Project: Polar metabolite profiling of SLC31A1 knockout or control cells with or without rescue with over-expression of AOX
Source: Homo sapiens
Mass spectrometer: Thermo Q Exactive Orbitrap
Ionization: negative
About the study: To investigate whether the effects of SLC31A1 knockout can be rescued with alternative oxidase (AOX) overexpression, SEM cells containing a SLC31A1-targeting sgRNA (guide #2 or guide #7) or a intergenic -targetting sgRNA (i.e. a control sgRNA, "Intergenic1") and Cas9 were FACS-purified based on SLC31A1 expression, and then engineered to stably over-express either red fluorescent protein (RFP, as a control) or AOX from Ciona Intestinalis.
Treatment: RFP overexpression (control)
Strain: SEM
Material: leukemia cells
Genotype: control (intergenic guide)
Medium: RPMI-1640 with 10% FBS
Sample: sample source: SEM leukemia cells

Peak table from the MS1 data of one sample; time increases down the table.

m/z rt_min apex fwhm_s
246.023 9.28 1.6e5 6
114.028 9.28 1.5e5 7
198.986 9.28 1.4e5 9
360.027 9.28 1.0e5 16
408.086 9.28 8.4e4 36
384.079 9.28 7.9e4 4
426.956 9.30 6.6e5 20
251.041 9.30 4.8e5 10
345.083 9.30 2.5e5 9
278.999 9.30 2.0e5 21
469.083 9.30 1.6e5 7
140.035 9.30 1.6e5 12
505.063 9.30 1.6e5 19
410.029 9.30 1.5e5 10
174.734 9.30 1.5e5 7
389.035 9.30 1.5e5 24
366.971 9.30 1.2e5 4
350.976 9.30 1.1e5 7
255.062 9.30 1.1e5 7
497.078 9.30 9.8e4 16
321.002 9.30 8.3e4 4
291.009 9.30 8.3e4 3
74.025 9.33 7.0e5 22
405.068 9.33 5.6e5 16
127.999 9.33 4.6e5 53
363.058 9.33 2.8e5 13
199.025 9.33 2.6e5 10
321.083 9.33 2.3e5 34
175.315 9.33 1.7e5 6
159.030 9.33 1.5e5 6
322.079 9.33 1.4e5 7
381.982 9.33 1.3e5 12
327.049 9.33 9.8e4 13
243.062 9.33 8.2e4 4
362.044 9.33 8.0e4 10
366.989 9.33 7.2e4 4
306.986 9.35 1.3e6 3
259.987 9.35 2.7e5 6
571.001 9.35 2.5e5 6
260.993 9.35 1.1e5 6
276.988 9.35 7.5e4 6
112.988 9.35 1.2e6 16
278.060 9.35 9.9e5 37
104.035 9.35 5.9e5 12
295.068 9.35 5.3e5 25
129.039 9.35 4.3e5 7
146.051 9.35 3.9e5 10
319.080 9.35 3.1e5 6
349.042 9.35 2.6e5 27
171.030 9.35 2.3e5 31
203.020 9.35 2.1e5 21
451.091 9.35 2.0e5 10
145.999 9.35 2.0e5 12
108.042 9.35 1.8e5 10
279.073 9.35 1.6e5 4
515.089 9.35 1.6e5 9
174.991 9.35 1.3e5 6
537.109 9.35 1.2e5 4
88.012 9.35 1.2e5 7
164.028 9.35 1.1e5 6
262.065 9.35 1.1e5 4
257.031 9.35 1.0e5 4
231.062 9.35 9.5e4 4
445.078 9.35 8.6e4 4
244.985 9.35 8.2e4 4
297.025 9.35 8.1e4 6
382.965 9.35 7.5e4 4
102.056 9.38 1.2e6 12
218.031 9.38 9.5e5 53
121.030 9.38 6.0e5 418
147.043 9.38 2.9e5 12
344.062 9.38 2.8e5 10
88.040 9.38 2.4e5 19
535.027 9.38 2.1e5 18
229.036 9.38 2.0e5 15
137.025 9.38 2.0e5 46
315.082 9.38 7.9e4 9
226.036 9.40 8.6e4 6
152.060 9.40 9.1e5 10
213.982 9.40 4.8e5 43
168.028 9.40 3.2e5 9
289.057 9.40 2.2e5 14
142.015 9.40 2.1e5 19
177.004 9.40 2.1e5 16
112.004 9.40 1.1e5 7
276.073 9.40 1.1e5 10
322.981 9.40 1.1e5 6
280.983 9.40 9.8e4 4
233.155 9.40 9.0e4 4
273.073 9.40 8.5e4 7
547.094 9.40 7.8e4 6
390.081 9.42 2.3e5 10
242.176 9.42 7.7e4 6
214.049 9.43 1.5e6 12
175.042 9.43 3.3e5 6
273.025 9.43 2.7e5 11
166.015 9.43 2.1e5 127
265.020 9.43 2.0e5 7
84.009 9.43 1.7e5 36
427.959 9.43 1.5e5 15
406.071 9.43 1.0e5 4
100.988 9.43 1.0e5 6
223.046 9.43 9.5e4 4
237.062 9.43 9.3e4 4
321.065 9.43 7.3e4 7
531.098 9.43 7.1e4 4
205.036 9.45 4.2e5 15
78.959 9.45 3.1e5 6
261.073 9.45 2.6e5 14
114.020 9.45 2.1e5 19
283.067 9.45 2.1e5 13
185.969 9.45 1.8e5 18
227.202 9.45 1.5e5 4
229.959 9.45 1.5e5 13
350.074 9.45 1.4e5 7
161.046 9.45 1.3e5 19
401.075 9.45 8.1e4 6
465.091 9.45 7.9e4 19
271.046 9.45 7.8e4 3
231.015 9.45 7.1e4 9
534.123 9.47 7.8e5 7
175.088 9.48 4.6e5 6
130.051 9.48 4.2e5 19
96.009 9.48 2.0e5 40
505.144 9.48 1.8e5 4
227.961 9.48 1.7e5 14
175.007 9.48 1.5e5 6
136.994 9.48 1.3e5 22
438.088 9.48 8.6e4 10
401.017 9.50 2.8e5 14
111.020 9.50 1.9e5 28
170.010 9.50 1.5e5 12
118.051 9.50 1.3e5 13
151.051 9.50 1.0e5 7
124.040 9.50 9.7e4 7
152.035 9.50 9.3e4 7
174.013 9.50 7.7e4 6
345.048 9.50 7.1e4 9
255.015 9.50 7.1e4 9
122.985 9.53 5.9e5 13
225.065 9.53 3.4e5 6
175.085 9.53 3.0e5 4
358.092 9.53 2.6e5 9
242.080 9.53 2.5e5 13
733.188 9.53 2.0e5 7
197.977 9.53 1.9e5 9
165.067 9.53 1.2e5 7
110.991 9.53 1.0e5 7
427.126 9.53 9.4e4 6
467.085 9.53 8.8e4 6
102.028 9.53 8.4e4 9
550.118 9.55 7.0e5 10
78.959 9.55 9.2e5 10
137.041 9.55 8.5e5 10
218.036 9.55 5.1e5 13
152.012 9.55 3.3e5 15
95.962 9.55 3.1e5 10
280.036 9.55 2.9e5 5
154.028 9.55 2.9e5 18
329.113 9.55 2.5e5 10
220.033 9.55 1.9e5 8
118.999 9.55 1.8e5 16
228.064 9.55 1.4e5 9
155.035 9.55 1.2e5 16
172.026 9.55 1.0e5 15
405.089 9.55 1.0e5 4
154.994 9.55 8.6e4 19
226.049 9.55 8.5e4 4
239.060 9.55 8.4e4 4
230.067 9.55 8.3e4 12
164.028 9.55 8.3e4 7
166.055 9.55 8.2e4 16
294.994 9.55 8.1e4 4
162.041 9.55 8.1e4 7
284.268 9.55 7.2e4 4
689.130 9.57 7.8e4 11
374.087 9.58 7.8e5 13
686.126 9.58 6.5e5 9
251.024 9.58 3.7e5 10
160.025 9.58 2.1e5 25
568.130 9.58 1.8e5 18
189.041 9.58 1.7e5 24
167.035 9.58 1.4e5 18
120.999 9.58 1.3e5 6
142.051 9.58 1.1e5 10
154.006 9.58 8.8e4 6
507.099 9.58 7.4e4 4
502.979 9.60 9.9e4 22
308.069 9.60 8.2e4 10
154.002 9.60 2.1e5 18
432.082 9.60 1.5e5 13
749.186 9.60 1.1e5 9
247.094 9.60 1.1e5 15
144.030 9.60 1.0e5 15
286.051 9.60 8.2e4 7
521.114 9.60 7.2e4 6
433.083 9.62 1.8e5 16
319.031 9.63 1.3e6 14
307.065 9.63 9.6e5 10
249.062 9.63 5.0e5 20
393.068 9.63 3.2e5 15
72.993 9.63 2.7e5 19
331.049 9.63 2.5e5 11
433.080 9.63 2.3e5 21
276.045 9.63 1.9e5 23
198.986 9.63 1.7e5 37
405.085 9.63 1.7e5 7
213.002 9.63 1.5e5 15
525.037 9.63 1.3e5 13
300.050 9.63 1.3e5 12
175.037 9.63 1.3e5 6
153.946 9.63 1.0e5 28
211.002 9.63 9.3e4 6
226.084 9.63 9.0e4 9
172.958 9.63 9.0e4 6
412.065 9.63 8.3e4 9
197.913 9.63 8.0e4 10
297.083 9.63 7.2e4 12
260.071 9.63 7.1e4 7
312.086 9.64 8.9e4 18
394.052 9.64 7.1e4 7
71.014 9.65 8.4e5 16
267.072 9.65 6.8e5 15
431.078 9.65 3.7e5 20
475.067 9.65 2.6e5 17
495.080 9.65 2.3e5 22
153.990 9.65 2.1e5 12
154.004 9.65 2.0e5 13
199.025 9.65 1.9e5 18
125.002 9.65 1.5e5 33
190.949 9.65 1.2e5 13
116.983 9.65 1.1e5 6
143.072 9.65 9.6e4 7
439.111 9.65 9.0e4 13
257.982 9.67 1.4e6 4
306.986 9.67 1.2e6 3
259.986 9.67 2.2e5 6
350.977 9.67 8.4e4 4
260.993 9.67 8.0e4 4
276.988 9.67 7.1e4 4
193.036 9.67 1.1e6 16
291.084 9.67 4.9e5 13
191.010 9.67 2.4e5 10
147.024 9.67 1.8e5 7
129.014 9.67 1.6e5 6
469.085 9.67 1.4e5 17
157.051 9.67 1.0e5 7
150.002 9.67 1.0e5 21
390.104 9.67 9.6e4 15
143.035 9.67 8.5e4 6
275.014 9.67 8.0e4 9
154.048 9.67 7.7e4 7
170.010 9.67 7.2e4 6
337.078 9.69 1.6e5 15
112.988 9.70 7.4e5 9
566.115 9.70 4.3e5 19
395.084 9.70 3.4e5 19
147.036 9.70 2.4e5 7
189.052 9.70 2.4e5 28
353.073 9.70 1.9e5 12
200.986 9.70 1.1e5 22
191.089 9.70 9.6e4 6
382.081 9.70 8.5e4 4
494.084 9.70 8.0e4 18
363.035 9.72 6.3e5 12
359.063 9.72 3.0e5 21
274.057 9.72 2.6e5 20
487.095 9.72 2.6e5 12
149.046 9.72 1.8e5 42
229.012 9.72 1.4e5 6
128.980 9.72 1.1e5 7
413.058 9.72 8.5e4 13
194.039 9.72 7.6e4 6
429.090 9.72 7.5e4 7
219.051 9.75 7.3e5 13
98.025 9.75 2.8e5 105
602.136 9.75 2.0e5 15
248.078 9.75 1.6e5 12
115.040 9.75 1.4e5 22
343.031 9.75 1.0e5 18
365.085 9.75 9.1e4 8
387.058 9.75 8.5e4 6
157.087 9.75 8.1e4 7
439.054 9.75 7.8e4 10
377.054 9.75 7.5e4 12
365.009 9.75 7.1e4 4
381.047 9.77 8.0e5 10
259.985 9.77 7.3e5 4
584.125 9.77 4.6e5 17
152.981 9.77 3.9e5 24
131.024 9.77 3.7e5 21
221.031 9.77 2.9e5 12
129.026 9.77 2.9e5 10
441.050 9.77 2.8e5 15
276.987 9.77 2.8e5 6
392.096 9.77 2.7e5 17
208.047 9.77 2.5e5 19
136.041 9.77 2.5e5 65
505.064 9.77 2.3e5 6
260.992 9.77 2.0e5 4
523.074 9.77 1.9e5 18
207.051 9.77 1.9e5 15
353.054 9.77 1.8e5 6
380.052 9.77 1.5e5 20
147.078 9.77 1.4e5 12
185.112 9.77 1.1e5 15
362.042 9.77 8.2e4 18
427.108 9.77 7.9e4 16
319.048 9.77 7.5e4 3
266.060 9.79 7.4e4 10
228.052 9.80 4.8e5 14
191.028 9.80 4.7e5 16
421.074 9.80 3.5e5 14
423.040 9.80 2.7e5 18
153.031 9.80 1.9e5 72
801.120 9.80 1.7e5 10
190.950 9.80 1.6e5 12
129.030 9.80 1.5e5 21
930.089 9.80 1.2e5 9
151.994 9.80 1.2e5 10
448.994 9.80 1.1e5 15
135.986 9.80 1.1e5 16
161.046 9.80 8.9e4 7
446.075 9.80 8.7e4 15
125.995 9.80 8.5e4 9
131.026 9.80 7.6e4 6
421.043 9.80 7.4e4 7
365.055 9.82 2.3e5 12
529.085 9.82 1.7e5 20
246.975 9.82 1.2e5 10
411.079 9.82 1.1e5 7
112.004 9.82 1.1e5 10
355.053 9.82 1.0e5 18
433.063 9.82 8.4e4 12
601.128 9.82 7.1e4 12
640.028 9.84 2.2e5 12
346.057 9.85 1.3e6 12
134.047 9.85 6.9e5 19
853.060 9.85 5.3e5 10
290.968 9.85 3.6e5 12
102.028 9.85 1.9e5 15
331.031 9.85 1.4e5 12
324.033 9.85 1.3e5 10
154.981 9.85 1.1e5 6
423.115 9.85 1.0e5 22
381.544 9.85 8.6e4 10
465.070 9.85 8.5e4 18
467.005 9.85 7.6e4 12
481.039 9.87 1.7e5 13
318.095 9.87 1.1e5 13
245.972 9.87 1.3e6 12
390.037 9.87 9.9e5 13
119.035 9.87 9.8e5 18
425.004 9.87 6.4e5 10
428.028 9.87 6.3e5 13
443.014 9.87 5.4e5 12
78.959 9.87 5.0e5 18
165.020 9.87 4.6e5 525
447.991 9.87 3.9e5 14
211.035 9.87 3.7e5 19
217.016 9.87 2.9e5 16
200.998 9.87 2.5e5 12
347.043 9.87 2.2e5 9
533.066 9.87 2.2e5 6
395.027 9.87 1.5e5 18
249.026 9.87 1.5e5 16
329.052 9.87 1.3e5 25
158.925 9.87 1.3e5 10
658.035 9.87 1.2e5 13
89.013 9.87 1.2e5 13
281.028 9.87 1.1e5 19
371.048 9.87 9.6e4 4
513.091 9.87 9.2e4 19
483.080 9.87 7.7e4 4
313.045 9.87 7.6e4 4
229.977 9.87 7.4e4 4
301.020 9.87 7.3e4 4
323.029 9.89 1.3e6 12
607.079 9.89 9.3e5 11
515.056 9.89 1.7e5 12
578.961 9.89 1.4e5 18
461.025 9.89 1.4e5 12
617.034 9.89 1.4e5 9
599.020 9.89 1.2e5 12
520.991 9.89 1.1e5 15
397.044 9.89 9.1e4 14
635.049 9.89 8.3e4 28
130.999 9.90 5.9e5 24
177.041 9.90 2.8e5 22
559.098 9.90 1.4e5 9
177.004 9.90 1.3e5 18
465.089 9.90 1.3e5 15
321.066 9.90 1.2e5 13
875.038 9.90 1.2e5 6
512.090 9.90 1.1e5 12
231.015 9.90 1.1e5 12
171.067 9.90 1.0e5 45
205.035 9.90 9.1e4 12
345.084 9.90 8.0e4 13
530.100 9.90 7.9e4 16
